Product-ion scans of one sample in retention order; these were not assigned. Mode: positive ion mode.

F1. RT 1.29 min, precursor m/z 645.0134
mz = [192.887, 233.953, 250.870, 268.842, 285.109, 293.095, 307.160, 329.143, 333.172, 371.873, 437.064, 438.920, 456.196, 472.190, 473.485, 498.959, 521.525, 524.931, 529.981, 538.520, 544.888, 550.907, 550.947, 566.043, 602.937, 622.050, 645.016]
height = [318, 238, 397, 318, 273, 238, 329, 318, 204, 204, 329, 250, 238, 193, 182, 261, 238, 182, 238, 534, 284, 238, 238, 261, 182, 363, 999]

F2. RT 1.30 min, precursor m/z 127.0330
mz = [84.958, 102.969, 109.029, 109.069]
height = [999, 497, 346, 98]

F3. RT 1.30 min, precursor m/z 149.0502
mz = [105.035, 106.040, 107.022, 107.060, 121.042, 125.007, 128.023, 130.011, 130.087, 132.003, 141.029]
height = [999, 265, 277, 385, 253, 253, 349, 349, 217, 541, 289]

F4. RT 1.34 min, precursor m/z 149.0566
mz = [77.038, 95.052, 102.055, 105.031, 119.018, 121.969, 122.018, 122.042, 123.119, 130.087, 130.968, 132.002, 132.099, 146.966, 149.059]
height = [69, 169, 59, 218, 111, 55, 83, 55, 111, 114, 97, 86, 59, 62, 999]

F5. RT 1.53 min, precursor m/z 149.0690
mz = [105.036, 117.992, 124.014, 130.049, 130.086, 131.050, 133.086, 137.034, 140.961]
height = [450, 674, 400, 450, 624, 674, 999, 799, 899]

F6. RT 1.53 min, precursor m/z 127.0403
mz = [82.069, 84.959, 97.005, 100.081, 102.967, 108.044, 127.039]
height = [57, 194, 65, 70, 157, 192, 999]

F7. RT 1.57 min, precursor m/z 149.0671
mz = [84.042, 105.035, 121.004, 125.007]
height = [201, 999, 140, 166]

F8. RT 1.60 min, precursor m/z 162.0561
mz = [77.037, 107.973, 116.050, 116.981, 127.080, 134.060, 144.048, 144.990, 155.855, 162.057]
height = [49, 54, 147, 75, 54, 91, 147, 75, 42, 999]

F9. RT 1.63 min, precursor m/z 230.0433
mz = [84.080, 87.092, 105.040, 111.081, 116.073, 117.079, 131.067, 156.104, 158.961, 164.944, 177.009, 195.863, 201.005, 207.057, 207.127, 211.094, 215.986, 217.144, 219.013, 230.044]
height = [43, 71, 55, 37, 118, 69, 35, 53, 49, 41, 35, 69, 49, 59, 47, 57, 47, 47, 49, 999]

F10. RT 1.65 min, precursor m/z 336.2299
mz = [114.088, 148.096, 159.113, 169.088, 171.142, 192.069, 206.123, 216.087, 220.982, 226.041, 228.268, 229.098, 232.147, 238.030, 246.005, 249.095, 253.162, 254.037, 257.046, 258.958, 266.033, 276.971, 282.032, 286.811, 291.066, 295.051, 297.122, 300.044, 301.045, 303.123, 308.109, 329.091, 334.130, 334.220]
height = [308, 284, 222, 321, 210, 357, 999, 284, 210, 210, 407, 234, 333, 296, 321, 321, 345, 259, 222, 210, 259, 222, 506, 395, 419, 296, 308, 395, 321, 345, 210, 259, 370, 234]

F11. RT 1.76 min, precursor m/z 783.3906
mz = [116.066, 155.089, 171.116, 185.095, 195.116, 199.103, 200.108, 201.088, 201.111, 203.103, 248.772, 252.137, 296.166, 335.179, 351.206, 370.210, 383.186, 387.192, 388.195, 396.429, 397.208, 449.038, 466.004, 475.369, 480.252, 480.392, 572.392, 574.660, 595.578, 614.936, 637.110, 642.953, 682.346, 683.346, 765.378, 783.388]
height = [64, 72, 76, 55, 60, 55, 69, 62, 95, 260, 60, 107, 129, 98, 62, 83, 72, 124, 62, 81, 145, 60, 81, 67, 91, 91, 86, 91, 60, 88, 79, 57, 143, 72, 98, 999]

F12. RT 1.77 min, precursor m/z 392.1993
mz = [84.042, 112.074, 115.088, 124.075, 126.057, 131.033, 132.098, 171.113, 173.098, 177.043, 183.922, 185.105, 189.042, 195.115, 197.052, 199.110, 203.104, 204.104, 221.110, 251.158, 257.052, 266.159, 268.930, 278.149, 279.020, 296.165, 307.149, 313.944, 331.046, 332.667, 333.172, 355.194, 374.200, 383.194, 383.706, 387.196]
height = [119, 73, 73, 89, 92, 104, 79, 422, 82, 89, 70, 70, 70, 162, 70, 370, 999, 202, 76, 92, 89, 89, 73, 110, 82, 128, 76, 113, 86, 208, 73, 82, 101, 379, 79, 89]

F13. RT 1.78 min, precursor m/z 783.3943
mz = [171.114, 172.123, 173.055, 181.099, 185.089, 199.109, 203.103, 211.112, 252.144, 272.172, 279.153, 282.119, 290.135, 296.163, 362.189, 379.196, 387.188, 388.185, 397.208, 398.209, 411.958, 452.240, 480.243, 490.149, 529.375, 556.608, 565.143, 581.284, 585.292, 637.964, 682.340, 683.333, 683.361, 690.124, 765.372, 783.387]
height = [93, 30, 25, 71, 24, 88, 129, 25, 24, 26, 56, 26, 27, 71, 25, 25, 100, 36, 64, 31, 25, 30, 30, 31, 25, 37, 31, 56, 62, 25, 186, 35, 39, 28, 32, 999]

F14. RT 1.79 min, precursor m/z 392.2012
mz = [86.094, 116.074, 161.028, 162.954, 167.132, 171.113, 180.135, 181.101, 183.053, 185.092, 199.108, 203.104, 204.085, 205.051, 209.102, 234.961, 273.086, 279.075, 279.137, 282.147, 289.119, 291.152, 296.159, 318.000, 332.360, 333.179, 339.675, 349.006, 349.186, 365.174, 375.935, 377.211, 379.199, 382.698, 383.195, 383.692]
height = [67, 74, 67, 74, 90, 279, 81, 87, 62, 69, 193, 999, 67, 90, 71, 60, 64, 78, 64, 143, 60, 62, 157, 67, 69, 60, 85, 62, 85, 90, 69, 94, 131, 74, 235, 166]

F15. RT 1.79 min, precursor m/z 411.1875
mz = [84.081, 116.072, 126.058, 130.104, 133.046, 145.100, 167.944, 196.103, 199.036, 200.203, 201.045, 204.093, 222.079, 243.753, 255.031, 267.084, 277.025, 281.767, 282.030, 298.156, 303.108, 309.127, 315.127, 328.169, 329.160, 331.215, 343.134, 358.151, 373.199, 389.158, 389.262, 389.658, 390.171, 393.190, 402.173, 409.255]
height = [187, 222, 229, 173, 187, 187, 166, 194, 194, 388, 160, 166, 243, 208, 236, 160, 264, 215, 153, 215, 180, 180, 160, 153, 201, 236, 236, 201, 166, 999, 160, 492, 173, 278, 576, 437]

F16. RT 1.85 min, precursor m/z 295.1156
mz = [81.067, 84.042, 84.076, 86.107, 102.959, 109.062, 121.099, 123.068, 127.022, 136.077, 150.079, 151.082, 166.055, 166.086, 170.036, 170.074, 172.074, 174.045, 177.009, 179.068, 198.036, 213.018, 228.068, 232.061, 232.959, 233.066, 234.108, 237.057, 248.059, 257.035, 259.997, 261.031, 272.167, 277.121, 289.071, 295.118]
height = [65, 48, 79, 132, 51, 84, 76, 84, 65, 284, 999, 51, 56, 59, 82, 62, 70, 73, 84, 115, 93, 93, 82, 121, 82, 73, 90, 56, 62, 79, 51, 76, 84, 222, 107, 340]

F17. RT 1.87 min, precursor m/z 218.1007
mz = [76.042, 84.957, 97.062, 100.010, 110.977, 112.992, 115.076, 118.089, 122.041, 135.008, 143.006, 144.072, 147.000, 152.013, 153.018, 160.901, 161.013, 161.039, 161.066, 161.096, 170.069, 171.033, 179.004, 179.058, 188.067, 189.042, 191.045, 195.059, 197.076, 200.005, 202.117, 203.070, 207.053, 215.022, 215.050, 216.026]
height = [76, 195, 70, 55, 82, 82, 481, 70, 384, 104, 149, 113, 122, 97, 171, 73, 271, 210, 822, 67, 999, 161, 79, 180, 125, 375, 58, 82, 97, 76, 85, 85, 301, 76, 79, 88]

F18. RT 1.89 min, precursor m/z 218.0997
mz = [84.959, 86.018, 86.966, 97.065, 102.971, 104.051, 105.022, 113.037, 115.076, 122.022, 122.041, 128.989, 131.055, 135.005, 143.040, 143.117, 144.106, 152.058, 153.016, 159.007, 161.068, 164.898, 165.006, 170.071, 171.034, 171.053, 177.017, 179.051, 180.064, 189.043, 195.054, 204.055, 207.054, 208.065, 215.018, 218.101]
height = [184, 86, 70, 120, 116, 83, 110, 120, 365, 107, 221, 80, 162, 77, 101, 83, 92, 86, 300, 89, 368, 95, 70, 999, 113, 135, 70, 184, 92, 392, 86, 77, 659, 77, 92, 162]

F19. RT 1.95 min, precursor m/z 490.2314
mz = [126.055, 130.062, 140.070, 154.053, 170.101, 171.060, 187.110, 188.176, 194.988, 203.104, 215.118, 221.100, 230.163, 244.079, 268.141, 288.128, 299.998, 311.086, 317.912, 328.112, 336.918, 337.109, 340.090, 350.078, 355.080, 373.095, 386.146, 393.104, 395.289, 406.425, 428.257, 473.208, 485.130, 488.164, 488.280, 490.232]
height = [119, 124, 111, 89, 72, 62, 69, 67, 64, 999, 67, 57, 67, 79, 64, 119, 57, 67, 84, 69, 82, 57, 69, 87, 67, 74, 57, 59, 62, 84, 99, 62, 67, 74, 89, 168]

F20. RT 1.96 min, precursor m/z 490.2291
mz = [86.098, 115.041, 130.065, 136.931, 139.084, 140.069, 146.058, 152.116, 157.098, 170.090, 173.079, 203.068, 203.104, 204.092, 215.232, 229.031, 243.073, 245.045, 253.100, 265.086, 272.110, 282.056, 288.132, 296.094, 299.992, 311.249, 333.055, 337.069, 378.027, 378.165, 382.059, 453.188, 457.280, 459.184, 473.199, 490.232]
height = [53, 49, 100, 59, 55, 63, 49, 59, 49, 67, 49, 59, 999, 84, 74, 59, 63, 49, 65, 80, 55, 59, 212, 84, 65, 65, 72, 63, 55, 53, 59, 63, 53, 53, 55, 102]

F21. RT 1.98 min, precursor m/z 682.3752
mz = [139.006, 169.097, 169.136, 170.094, 191.017, 205.093, 217.123, 266.152, 280.166, 294.182, 295.179, 307.115, 318.157, 319.172, 332.696, 349.946, 365.136, 365.207, 366.142, 369.028, 376.081, 397.050, 397.449, 420.979, 429.156, 439.500, 478.513, 481.791, 502.928, 519.465, 534.622, 581.492, 595.112, 604.275, 673.638, 682.385]
height = [65, 123, 68, 63, 81, 81, 65, 115, 112, 86, 91, 110, 78, 70, 65, 73, 183, 63, 76, 65, 70, 78, 115, 81, 86, 68, 91, 86, 78, 76, 78, 65, 65, 91, 89, 999]

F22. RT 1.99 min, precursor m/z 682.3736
mz = [141.104, 169.097, 170.107, 172.861, 181.082, 197.124, 198.137, 217.120, 218.128, 248.144, 254.155, 266.148, 280.164, 294.188, 298.179, 318.167, 337.110, 365.137, 365.219, 367.034, 374.124, 381.251, 396.235, 419.862, 422.252, 439.755, 441.923, 466.266, 490.506, 542.084, 592.990, 606.468, 611.363, 678.919, 679.827, 682.378]
height = [297, 244, 78, 67, 67, 110, 74, 90, 131, 85, 85, 87, 76, 71, 83, 90, 87, 62, 124, 69, 76, 67, 101, 83, 117, 83, 67, 249, 78, 69, 69, 67, 76, 64, 99, 999]

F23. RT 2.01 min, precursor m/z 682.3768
mz = [124.081, 126.060, 138.057, 141.103, 169.096, 181.216, 187.110, 199.112, 227.061, 254.149, 254.190, 261.057, 263.137, 287.892, 294.183, 318.175, 337.103, 352.007, 365.215, 366.161, 377.216, 395.242, 438.269, 448.253, 465.144, 465.775, 466.260, 467.263, 478.663, 501.383, 531.616, 611.277, 611.330, 612.346, 648.233, 682.377]
height = [71, 52, 57, 79, 249, 57, 49, 74, 56, 54, 81, 49, 56, 49, 74, 88, 90, 54, 69, 63, 88, 56, 57, 113, 61, 61, 172, 59, 52, 54, 54, 59, 71, 54, 52, 999]

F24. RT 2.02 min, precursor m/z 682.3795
mz = [141.100, 169.099, 170.103, 170.132, 199.110, 215.139, 217.118, 266.152, 266.186, 294.201, 311.201, 318.163, 337.093, 365.133, 365.221, 395.232, 397.147, 443.064, 448.265, 460.121, 466.264, 537.380, 538.844, 545.109, 562.212, 570.357, 578.512, 584.311, 593.338, 601.549, 609.113, 611.310, 611.343, 612.344, 662.357, 682.377]
height = [189, 110, 40, 84, 105, 44, 124, 189, 40, 50, 41, 75, 94, 63, 95, 100, 44, 41, 40, 51, 211, 46, 41, 40, 48, 46, 46, 40, 57, 43, 46, 46, 58, 92, 40, 999]

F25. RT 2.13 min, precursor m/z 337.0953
mz = [122.031, 155.082, 157.028, 166.084, 167.999, 175.120, 188.117, 194.913, 199.146, 206.044, 207.075, 215.052, 215.137, 223.086, 232.986, 236.097, 237.154, 239.040, 244.131, 278.184, 282.987, 283.989, 285.153, 291.171, 294.022, 296.151, 297.214, 309.094, 311.971, 321.120, 322.142, 327.072, 329.676, 331.915, 335.094, 335.184]
height = [624, 375, 520, 437, 520, 500, 583, 458, 395, 604, 395, 458, 458, 354, 604, 562, 520, 479, 395, 354, 395, 458, 583, 354, 541, 437, 479, 583, 541, 479, 999, 583, 395, 541, 583, 375]

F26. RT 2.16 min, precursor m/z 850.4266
mz = [169.097, 171.114, 189.095, 206.216, 266.152, 294.182, 324.082, 328.671, 337.225, 365.215, 382.019, 389.166, 399.072, 405.053, 417.147, 447.091, 456.076, 458.442, 486.225, 487.222, 489.541, 499.062, 508.992, 526.362, 532.082, 555.421, 574.286, 601.246, 628.629, 647.506, 651.017, 669.640, 708.867, 711.150, 779.380, 850.435]
height = [91, 121, 96, 77, 85, 83, 69, 66, 204, 105, 83, 105, 74, 69, 96, 72, 102, 99, 960, 253, 66, 66, 66, 88, 91, 66, 74, 83, 99, 69, 83, 107, 80, 66, 66, 999]

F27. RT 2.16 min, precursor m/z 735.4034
mz = [127.060, 141.099, 169.080, 170.108, 171.015, 172.077, 197.123, 200.041, 237.125, 266.151, 274.135, 281.141, 287.169, 294.184, 337.230, 352.012, 371.124, 371.194, 372.197, 373.197, 392.244, 415.939, 461.894, 470.074, 482.579, 486.017, 490.199, 497.992, 508.036, 564.717, 582.919, 622.467, 633.040, 647.053, 664.422, 735.399]
height = [94, 134, 87, 111, 87, 101, 77, 80, 97, 127, 158, 111, 90, 121, 97, 117, 90, 597, 107, 137, 104, 111, 87, 80, 97, 90, 90, 117, 87, 84, 90, 84, 80, 124, 107, 999]

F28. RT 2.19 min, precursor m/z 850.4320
mz = [169.098, 170.141, 171.118, 177.089, 199.110, 238.152, 266.149, 292.113, 292.135, 347.112, 365.210, 366.200, 389.166, 400.869, 442.175, 486.172, 486.220, 487.221, 488.215, 518.165, 527.627, 544.074, 557.947, 573.986, 582.003, 583.652, 612.528, 637.289, 651.494, 682.259, 693.115, 717.567, 779.398, 847.378, 848.405, 850.433]
height = [208, 56, 107, 71, 122, 103, 118, 75, 69, 62, 71, 94, 118, 58, 58, 62, 729, 321, 96, 77, 54, 58, 56, 81, 56, 71, 64, 81, 58, 81, 56, 60, 71, 247, 122, 999]

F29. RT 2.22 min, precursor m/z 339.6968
mz = [89.096, 126.054, 129.104, 141.102, 155.117, 166.095, 167.120, 169.098, 170.103, 195.116, 197.131, 199.103, 212.994, 217.121, 218.124, 230.132, 250.159, 251.124, 266.151, 281.166, 288.825, 294.178, 295.163, 296.163, 298.027, 309.690, 314.170, 314.204, 315.162, 325.163, 330.654, 331.193, 335.216, 337.114, 337.219, 338.104]
height = [129, 193, 89, 395, 86, 98, 113, 518, 165, 334, 132, 291, 89, 227, 199, 86, 104, 92, 123, 104, 89, 169, 162, 340, 89, 86, 812, 95, 120, 110, 123, 150, 86, 113, 144, 999]

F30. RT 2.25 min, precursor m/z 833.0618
mz = [293.015, 294.017, 295.009, 311.026, 563.035]
height = [999, 120, 63, 86, 166]

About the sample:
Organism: Homo sapiens
MS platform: impact
Material: feces
Method: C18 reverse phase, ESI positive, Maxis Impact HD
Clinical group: healthy
Extract: ethanol-water (9:1)
Time: day 6
Study: Malawi Legume Study
